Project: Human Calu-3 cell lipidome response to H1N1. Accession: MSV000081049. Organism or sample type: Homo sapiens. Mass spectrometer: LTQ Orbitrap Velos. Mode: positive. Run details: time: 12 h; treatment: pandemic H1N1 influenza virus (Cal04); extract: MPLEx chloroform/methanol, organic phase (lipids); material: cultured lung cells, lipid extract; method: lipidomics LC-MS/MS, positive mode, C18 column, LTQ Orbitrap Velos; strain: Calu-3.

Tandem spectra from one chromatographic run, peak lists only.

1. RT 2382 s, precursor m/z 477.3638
142.9672,67; 281.2049,80; 365.2063,66; 385.2106,81; 402.8333,79; 417.1052,207; 419.2404,73; 441.3331,104
459.2613,999; 460.2223,847

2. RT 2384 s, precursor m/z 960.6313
672.5647,341; 841.4520,851; 856.6772,323; 874.8612,481; 875.7404,718; 902.6372,469; 924.6136,353; 938.9142,310
942.7245,773; 943.7496,999

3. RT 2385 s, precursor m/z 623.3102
184.0710,226; 271.2017,60; 272.2056,75; 273.2083,64; 336.1759,52; 434.1521,120; 435.1548,120; 510.1825,62
511.1840,101; 623.3089,999

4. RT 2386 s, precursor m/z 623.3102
273.2518,68; 335.1893,65; 336.2314,136; 337.2263,103; 435.3431,83; 510.3604,146; 511.2581,265; 563.4193,60
566.2659,196; 567.3125,999

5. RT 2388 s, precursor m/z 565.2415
271.2650,50; 279.0650,79; 335.1787,240; 371.0663,351; 453.1738,147; 505.2798,62; 509.1866,999; 546.4438,97
547.4678,391; 548.4463,264

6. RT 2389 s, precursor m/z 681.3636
596.2238,200; 621.4330,743; 622.4553,215; 623.3093,282; 627.2473,212; 637.0604,219; 645.3467,173; 663.3422,999
664.4570,444; 672.2645,310

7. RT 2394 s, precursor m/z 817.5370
120.9646,265; 184.0710,999; 185.0746,118; 283.0168,229; 337.2671,75; 339.2852,218; 381.2344,135; 459.2459,83
479.2078,231; 549.4361,114

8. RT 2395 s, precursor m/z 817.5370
282.9644,286; 383.3852,216; 459.3249,958; 479.3172,999; 481.3927,534; 535.5683,208; 632.5089,450; 732.7418,545
758.6729,361; 799.6003,524

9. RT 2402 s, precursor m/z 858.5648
184.0567,999; 595.3887,282; 673.6250,821; 769.6527,262; 771.5809,917; 799.6147,270; 827.4851,203; 840.6202,966
841.6466,717; 858.5641,740

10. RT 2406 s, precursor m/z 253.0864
151.0030,81; 169.0413,79; 177.0258,92; 193.0114,402; 194.9907,701; 207.1859,118; 210.9807,701; 217.2163,154
225.0903,60; 235.1429,999

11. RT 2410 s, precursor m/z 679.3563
183.9876,855; 185.1434,473; 405.6874,109; 594.0616,314; 621.2637,207; 623.5557,115; 661.2117,999; 662.3350,850
663.0679,147; 670.3269,270

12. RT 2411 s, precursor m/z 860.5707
184.0711,999; 185.0743,83; 207.9957,169; 252.2665,57; 264.2653,394; 518.4812,82; 562.4589,44; 707.7881,44
773.5042,166; 834.9967,44

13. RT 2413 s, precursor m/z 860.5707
184.0576,171; 518.5608,308; 520.6284,198; 536.6019,389; 672.2535,204; 675.7057,511; 698.4290,487; 773.5850,999
775.7740,192; 842.4138,348

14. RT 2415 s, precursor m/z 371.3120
128.9805,255; 147.0119,223; 194.9519,76; 241.1412,332; 259.1376,999; 311.0320,45; 329.0099,264; 353.1081,125
354.1912,52; 355.0630,291

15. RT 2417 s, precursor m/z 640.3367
455.4598,279; 520.3503,423; 555.4650,224; 567.3837,170; 577.9719,167; 580.2113,310; 584.3559,999; 613.0420,239
621.8340,269; 622.5114,252

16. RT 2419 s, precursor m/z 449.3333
303.2647,77; 343.7095,67; 361.3437,118; 389.0100,116; 393.1801,999; 405.1986,79; 413.1473,60; 431.2038,455
432.1101,113; 440.4137,64

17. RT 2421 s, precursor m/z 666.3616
117.0090,136; 184.0708,769; 223.0482,230; 279.1118,295; 311.2912,190; 433.1491,435; 453.1174,286; 509.1776,564
565.2402,124; 621.3019,999

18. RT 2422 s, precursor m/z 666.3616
309.2485,33; 550.7222,23; 565.2175,28; 581.1464,22; 621.3546,999; 622.2253,32; 631.3668,23; 648.5213,116
649.6100,31; 657.6192,38

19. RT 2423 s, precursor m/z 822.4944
146.9804,18; 184.0710,238; 202.0370,16; 219.1716,68; 370.1741,12; 386.1637,595; 604.3278,513; 639.4919,48
735.5089,17; 822.4924,999

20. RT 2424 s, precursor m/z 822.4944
386.1428,388; 604.3409,999; 735.4519,43; 737.2979,23; 763.0015,26; 763.6797,266; 764.7880,23; 766.3940,39
778.4855,23; 804.3848,87

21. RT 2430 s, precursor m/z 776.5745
184.0085,999; 521.3119,56; 591.6798,280; 678.5911,138; 689.5988,83; 717.6611,70; 733.0441,73; 745.0808,58
758.6104,372; 761.5033,51

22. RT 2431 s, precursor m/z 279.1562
149.0076,151; 167.0305,62; 205.0934,999; 209.1872,34; 219.1762,47; 223.1082,30; 243.1405,48; 251.1555,29
261.2546,258; 261.9848,31

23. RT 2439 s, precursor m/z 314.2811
138.1380,135; 184.1458,183; 185.0841,125; 194.1473,98; 206.1052,203; 254.0054,146; 272.1196,125; 279.2253,125
296.1566,436; 297.0841,999

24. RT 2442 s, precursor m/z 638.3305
184.0718,37; 283.2588,59; 311.2895,73; 337.0186,61; 393.0833,96; 394.0864,66; 525.1733,95; 526.1767,339
581.2338,133; 582.2386,999

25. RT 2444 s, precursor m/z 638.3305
284.3086,18; 311.3524,22; 517.9416,29; 526.2051,53; 580.4587,27; 581.2733,177; 582.2646,999; 620.6093,85
621.4645,295; 629.5678,21

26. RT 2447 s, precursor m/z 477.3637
292.2727,88; 327.3555,75; 370.1497,211; 417.2689,241; 419.2672,195; 433.0777,67; 441.4920,110; 459.5491,999
460.3237,840; 467.9991,166

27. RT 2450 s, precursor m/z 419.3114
85.1067,88; 127.0741,456; 141.1602,26; 149.0515,165; 261.0198,34; 275.0716,999; 289.1266,47; 293.1347,324
401.3517,32; 402.3050,16

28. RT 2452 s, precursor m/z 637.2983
184.0715,18; 337.0201,26; 393.0817,71; 469.1136,13; 525.1736,288; 581.2357,999; 637.2983,255

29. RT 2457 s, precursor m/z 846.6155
484.2388,95; 503.5875,99; 661.7006,999; 758.5978,68; 760.0161,133; 761.6312,248; 787.5376,571; 802.4747,90
828.8665,144; 829.6527,55

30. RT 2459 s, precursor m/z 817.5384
120.9647,504; 184.0709,999; 185.0753,89; 283.0185,103; 313.2695,784; 385.2693,542; 407.2508,549; 433.2279,452
505.2257,529; 582.0131,67

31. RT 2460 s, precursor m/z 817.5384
407.2044,70; 433.1768,265; 505.2270,999; 507.3034,38; 632.6675,96; 688.7676,35; 698.5210,41; 732.5026,42
758.3694,53; 799.5339,195

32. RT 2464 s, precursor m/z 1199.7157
336.0356,40; 843.4382,59; 885.6268,45; 886.7262,254; 903.5226,48; 908.6471,145; 1112.8036,37; 1114.4340,50
1136.3759,43; 1181.7418,999

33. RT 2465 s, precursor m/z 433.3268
98.9832,999; 100.9872,10; 208.9505,263; 210.9473,343; 212.9443,39; 320.9153,72; 322.9119,43

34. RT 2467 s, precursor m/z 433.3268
208.9953,103; 210.9147,108; 289.1979,33; 293.1353,40; 307.1726,35; 318.8939,137; 320.8831,999; 321.9906,32
322.8922,711; 377.1450,39

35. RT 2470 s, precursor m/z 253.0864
59.0814,281; 169.0332,63; 175.0350,74; 177.0656,82; 192.9501,360; 194.9530,949; 207.2225,76; 211.0800,653
217.2116,113; 235.0971,999

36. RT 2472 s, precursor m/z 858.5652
183.9885,650; 673.6719,630; 770.6940,207; 771.4630,999; 773.4691,291; 798.4233,283; 799.6240,390; 814.5956,259
840.6621,325; 841.5310,625

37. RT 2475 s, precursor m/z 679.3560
133.0844,44; 150.8812,30; 184.0711,999; 185.0747,268; 186.0755,176; 251.7565,30; 309.2737,28; 529.9874,29
624.7746,31; 672.9952,27

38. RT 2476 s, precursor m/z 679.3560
183.9652,808; 185.0350,388; 186.0485,147; 600.7419,161; 619.4408,190; 621.4800,314; 635.6699,235; 651.8606,154
661.4015,871; 662.5416,999

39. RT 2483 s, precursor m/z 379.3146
263.3194,83; 291.2734,93; 319.1320,166; 333.2429,102; 334.3922,82; 337.0881,103; 343.3221,98; 361.3062,999
362.1176,465; 370.8866,170

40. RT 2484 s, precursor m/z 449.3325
109.0750,699; 123.9418,437; 186.2035,432; 260.9894,607; 279.2173,425; 340.4112,427; 359.7207,444; 393.0825,835
405.2223,621; 409.7826,999

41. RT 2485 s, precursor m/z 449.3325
388.9740,195; 391.2135,104; 393.2831,727; 403.3759,132; 405.2708,111; 413.4903,241; 431.2742,999; 432.2649,153
433.1219,90; 439.9222,99

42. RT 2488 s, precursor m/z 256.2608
156.1055,62; 185.0990,92; 196.1255,172; 197.0298,76; 211.2129,65; 213.1759,77; 214.1385,67; 220.2384,317
238.2542,999; 239.1822,520

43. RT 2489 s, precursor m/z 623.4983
184.0510,169; 335.1785,89; 336.2575,116; 337.2513,602; 339.2932,397; 510.4167,142; 511.2852,211; 566.3589,151
567.3276,999; 605.4805,140

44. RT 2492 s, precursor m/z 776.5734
184.0483,999; 494.2615,39; 512.3068,60; 591.4473,118; 689.6013,67; 691.2755,38; 716.5016,50; 737.6842,36
758.5546,825; 759.5071,51

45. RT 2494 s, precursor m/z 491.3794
406.1627,116; 415.4765,140; 431.1978,134; 434.1835,134; 435.1850,119; 446.8935,90; 456.0529,101; 473.3004,999
474.3929,316; 475.5052,123

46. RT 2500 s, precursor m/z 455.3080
249.1442,91; 301.2031,106; 315.1566,388; 329.2707,301; 395.2409,505; 427.3682,95; 432.8423,92; 437.3969,999
438.3264,335; 446.7913,355

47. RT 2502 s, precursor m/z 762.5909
184.0009,991; 185.0425,89; 339.2925,124; 480.4000,77; 577.5373,948; 621.5234,149; 704.4171,70; 744.5881,999
745.6271,129; 762.5940,132

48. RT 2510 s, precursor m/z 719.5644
183.9854,962; 218.2107,23; 381.3718,24; 463.3666,35; 578.6085,62; 621.6066,53; 646.0272,22; 683.3546,24
701.5477,999; 702.4576,180

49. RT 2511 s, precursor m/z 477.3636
337.2183,86; 416.6709,91; 417.3310,133; 419.4088,202; 431.2091,131; 436.0723,96; 441.2760,162; 458.6699,106
459.4179,449; 460.2630,999

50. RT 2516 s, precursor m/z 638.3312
184.0712,96; 283.2601,57; 311.2908,72; 337.0182,63; 393.0833,92; 394.0859,132; 525.1721,131; 526.1754,340
581.2379,153; 582.2383,999

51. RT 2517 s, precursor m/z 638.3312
311.2990,40; 562.3429,29; 578.1771,41; 581.3710,156; 582.2523,999; 582.9229,44; 607.1909,30; 620.2538,111
621.4387,264; 629.7739,35

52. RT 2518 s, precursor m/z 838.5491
402.2602,317; 509.4299,286; 620.2614,371; 653.5359,380; 655.6443,980; 751.5947,286; 758.5139,811; 779.4559,999
782.4869,255; 820.5811,677

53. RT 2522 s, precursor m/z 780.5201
146.9803,257; 184.0711,999; 185.0755,51; 186.0754,72; 224.2802,28; 562.2493,41; 575.4943,48; 597.4778,807
639.4814,31; 721.4691,458

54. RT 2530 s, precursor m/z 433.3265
98.9832,999; 149.0216,226; 155.1286,12; 208.9506,128; 210.9475,176; 211.2348,13; 252.9239,12; 320.9179,23
322.9113,25; 426.3491,14

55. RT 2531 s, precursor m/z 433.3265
127.0963,186; 141.1252,215; 210.9554,101; 275.0721,316; 289.1132,222; 293.2246,170; 307.1685,132; 318.8969,111
320.9137,999; 322.9229,665

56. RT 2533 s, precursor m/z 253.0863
59.0668,274; 151.1010,51; 177.0242,77; 193.0033,299; 195.0335,999; 197.1608,101; 207.1584,65; 211.0047,569
235.1673,739; 236.1482,63

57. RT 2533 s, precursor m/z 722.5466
184.0710,177; 185.0749,20; 186.0753,6; 722.5448,999

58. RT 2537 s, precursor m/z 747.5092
183.9808,999; 185.1018,93; 339.2927,59; 383.3017,39; 547.4010,82; 606.6445,95; 689.4241,42; 711.2095,37
729.4576,187; 747.5149,185

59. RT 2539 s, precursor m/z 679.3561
113.1017,45; 133.0846,89; 145.9954,47; 184.0710,999; 185.0750,168; 186.0748,135; 292.2291,52; 309.2744,41
571.1829,48; 594.3608,66

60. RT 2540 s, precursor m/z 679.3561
183.9808,181; 491.4050,96; 561.5490,110; 594.3839,110; 618.3098,189; 619.1304,188; 621.4894,138; 623.4832,129
661.6620,999; 662.5035,784

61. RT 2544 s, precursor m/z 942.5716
801.5497,258; 824.5936,400; 855.4778,271; 857.4601,715; 865.7570,296; 882.5109,389; 883.8494,240; 884.4695,297
924.4381,999; 925.7084,274

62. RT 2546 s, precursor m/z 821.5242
184.0713,628; 185.0744,84; 293.2256,88; 311.2332,197; 339.2850,999; 385.2704,297; 483.2442,88; 638.4767,90
649.5290,82; 734.5109,291

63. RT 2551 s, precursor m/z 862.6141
207.9273,154; 504.3592,122; 520.7132,139; 655.4968,92; 677.7311,156; 775.5829,999; 803.5844,174; 804.6129,154
844.6532,781; 845.6438,97

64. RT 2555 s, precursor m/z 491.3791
333.2939,112; 341.2277,120; 391.2452,157; 408.7074,138; 433.3044,183; 447.2076,108; 448.4790,143; 455.2267,121
473.4464,999; 474.3945,674

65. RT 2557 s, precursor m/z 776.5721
183.9781,999; 184.8573,24; 522.4979,26; 591.5742,64; 614.5329,59; 722.5425,16; 733.3794,29; 735.3861,15
758.7029,197; 776.5752,148

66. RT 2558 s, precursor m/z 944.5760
255.1015,57; 457.2041,46; 463.2123,49; 542.9043,54; 545.4184,46; 588.1490,106; 628.5313,47; 651.6945,56
824.4811,999; 825.4857,123

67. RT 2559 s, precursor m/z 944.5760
542.2744,117; 588.1734,200; 782.6515,148; 824.5801,999; 825.4552,110; 826.7085,67; 867.7096,61; 899.6926,72
925.9567,89; 934.8827,79

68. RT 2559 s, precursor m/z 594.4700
104.1060,999; 105.1092,273; 106.1096,22; 124.9986,53; 184.0711,248; 185.0748,63; 186.0757,26; 594.4688,252

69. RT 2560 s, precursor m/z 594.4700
184.1158,142; 502.3808,142; 517.3824,167; 533.4859,302; 534.5770,205; 558.3664,120; 559.4004,148; 576.3578,776
577.3987,999; 585.6439,226

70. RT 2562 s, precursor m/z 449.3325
176.9900,124; 281.7419,118; 297.3116,111; 313.1745,124; 393.1264,954; 403.4295,112; 417.1230,160; 431.2521,999
432.2592,405; 433.0002,154

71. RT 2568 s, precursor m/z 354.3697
103.0658,999; 175.0910,906; 203.0837,67; 211.1436,126; 267.0738,213; 277.3167,78; 284.3221,155; 309.7592,81
336.3580,552; 337.2639,400

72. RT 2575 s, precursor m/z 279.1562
123.1080,78; 138.9930,84; 148.9053,348; 166.9731,318; 204.9597,999; 223.1531,137; 233.1740,105; 242.9773,64
261.2869,512; 262.1556,78

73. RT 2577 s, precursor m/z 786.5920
183.9590,999; 476.3428,64; 520.5273,65; 522.4730,172; 601.6907,61; 645.5920,68; 727.5076,172; 768.5463,518
769.2572,92; 772.8583,102

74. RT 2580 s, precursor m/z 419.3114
85.1168,42; 127.0631,233; 148.9430,248; 261.1222,10; 265.2777,16; 275.0490,999; 289.1284,38; 293.1441,140
401.4026,29; 402.3282,12

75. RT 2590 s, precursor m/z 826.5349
183.9952,332; 490.3842,240; 542.3921,206; 606.5560,458; 608.4276,231; 619.6594,274; 641.6133,378; 739.7977,222
767.5051,655; 808.5667,999

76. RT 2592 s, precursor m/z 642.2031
223.1091,121; 355.0319,540; 355.7272,138; 371.0722,999; 445.2399,534; 582.1882,145; 584.4636,186; 593.1877,981
624.6410,403; 625.3763,150

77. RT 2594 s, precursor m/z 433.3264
85.1158,164; 99.1173,111; 127.1043,480; 141.0510,599; 275.1371,842; 289.1075,999; 293.1962,211; 307.2757,176
320.9174,717; 322.9412,626

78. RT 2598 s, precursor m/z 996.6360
492.4731,180; 510.5236,98; 834.6097,92; 856.6332,72; 911.4165,112; 937.0184,49; 939.2405,73; 967.7972,57
978.6184,999; 979.5552,73

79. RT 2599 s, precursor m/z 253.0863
59.0853,194; 168.9616,73; 175.1671,68; 193.0320,305; 195.0572,999; 197.2135,59; 211.0032,562; 217.2752,178
235.1579,774; 236.2604,57

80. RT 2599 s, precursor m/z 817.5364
184.0709,999; 185.0736,142; 195.0004,155; 198.2340,37; 209.9501,37; 261.2123,33; 305.8732,36; 330.0766,40
437.2022,40; 720.4620,40

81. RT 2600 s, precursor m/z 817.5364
461.3969,515; 505.1608,623; 628.4766,467; 645.6719,612; 757.8387,999; 759.2245,706; 772.4414,468; 785.3527,416
799.5597,882; 809.5490,533

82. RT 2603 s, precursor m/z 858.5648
184.0677,999; 568.4457,230; 651.8641,196; 660.5393,173; 673.6555,819; 771.4989,608; 800.6104,287; 814.7167,185
840.6221,416; 841.6812,394

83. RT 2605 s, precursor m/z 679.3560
109.8930,69; 133.0839,126; 184.0711,999; 185.0746,170; 186.0756,74; 291.2284,79; 309.2780,78; 361.4485,61
553.7263,62; 651.4739,62

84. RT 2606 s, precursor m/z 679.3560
184.1053,159; 483.7188,152; 505.3261,159; 594.3683,426; 609.5264,134; 614.6941,170; 619.5182,228; 621.4653,169
661.4750,590; 662.4287,999

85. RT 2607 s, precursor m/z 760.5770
183.9902,999; 281.0161,26; 282.9893,27; 505.1576,25; 522.1282,35; 575.5847,68; 606.7029,32; 619.5699,364
742.5372,385; 743.4608,46

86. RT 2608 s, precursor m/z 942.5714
822.5717,999; 855.5712,125; 857.5817,273; 882.8982,178; 896.7205,125; 907.4131,122; 915.4393,210; 924.7080,199
925.5538,122; 927.6099,132

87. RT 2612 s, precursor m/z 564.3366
133.0845,23; 219.1716,999; 260.1615,310; 303.1675,13; 346.1722,401; 564.3340,20

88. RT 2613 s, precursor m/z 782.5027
146.9799,91; 184.0711,302; 219.1715,999; 260.1614,462; 303.1668,202; 346.1721,295; 577.5119,41; 599.4932,74
641.5018,21; 723.4846,22

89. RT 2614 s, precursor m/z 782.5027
219.0977,44; 260.1160,436; 303.0826,94; 346.1762,429; 564.3509,999; 599.6036,97; 641.5146,52; 723.5184,378
739.6155,33; 764.5212,60

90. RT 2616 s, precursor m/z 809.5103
129.9566,51; 146.9797,246; 184.0709,999; 185.0751,96; 513.9136,54; 519.4482,56; 541.4201,131; 591.3040,120
626.5201,144; 750.5021,63

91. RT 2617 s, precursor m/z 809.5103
552.9274,55; 591.4084,85; 625.4470,102; 626.5119,153; 633.7527,51; 722.4460,67; 724.5730,216; 750.5560,999
766.4832,72; 791.4883,205

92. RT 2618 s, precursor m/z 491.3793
404.3411,95; 415.4639,85; 431.3110,98; 433.1469,459; 435.0658,166; 445.8503,69; 456.3829,131; 473.4055,999
474.3800,112; 491.3756,267

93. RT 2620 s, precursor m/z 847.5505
298.9771,446; 517.3275,263; 537.3007,279; 552.4625,999; 662.7393,412; 703.5715,226; 770.5107,961; 788.1877,525
829.5232,314; 830.4838,346

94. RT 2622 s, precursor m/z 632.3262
527.4118,265; 545.3345,279; 547.0228,261; 561.1200,349; 562.1444,999; 570.5941,313; 613.7668,314; 614.5916,571
615.5471,279; 623.5270,211

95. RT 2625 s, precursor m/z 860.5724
504.2979,287; 522.2997,304; 600.6824,230; 675.6530,210; 741.5220,247; 773.7677,999; 800.7561,187; 801.5662,306
842.5698,672; 843.6971,324

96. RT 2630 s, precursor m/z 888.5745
703.8640,137; 768.7159,318; 786.5597,100; 801.6614,999; 804.2390,101; 828.4944,142; 832.6958,113; 844.7203,136
870.5167,418; 871.6874,122

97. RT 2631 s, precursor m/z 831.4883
184.0584,25; 264.9774,32; 282.9905,999; 549.5775,275; 571.5110,284; 589.5447,56; 595.3696,29; 772.7043,25
811.2401,14; 813.7231,14

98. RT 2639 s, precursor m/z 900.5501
715.6460,245; 737.9421,184; 740.0430,143; 780.6215,144; 813.5344,255; 815.6294,612; 841.6345,195; 842.6671,164
882.5089,999; 894.6176,232

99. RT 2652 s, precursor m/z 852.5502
184.0465,213; 287.0038,488; 634.5418,527; 667.5590,227; 765.5624,638; 767.5374,202; 793.5914,999; 795.5470,201
834.6091,525; 835.5980,278

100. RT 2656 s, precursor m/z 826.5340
184.0930,420; 606.5432,318; 632.5035,163; 641.6208,174; 646.5328,455; 741.4778,184; 766.5977,138; 767.6461,244
790.7306,209; 808.6476,999
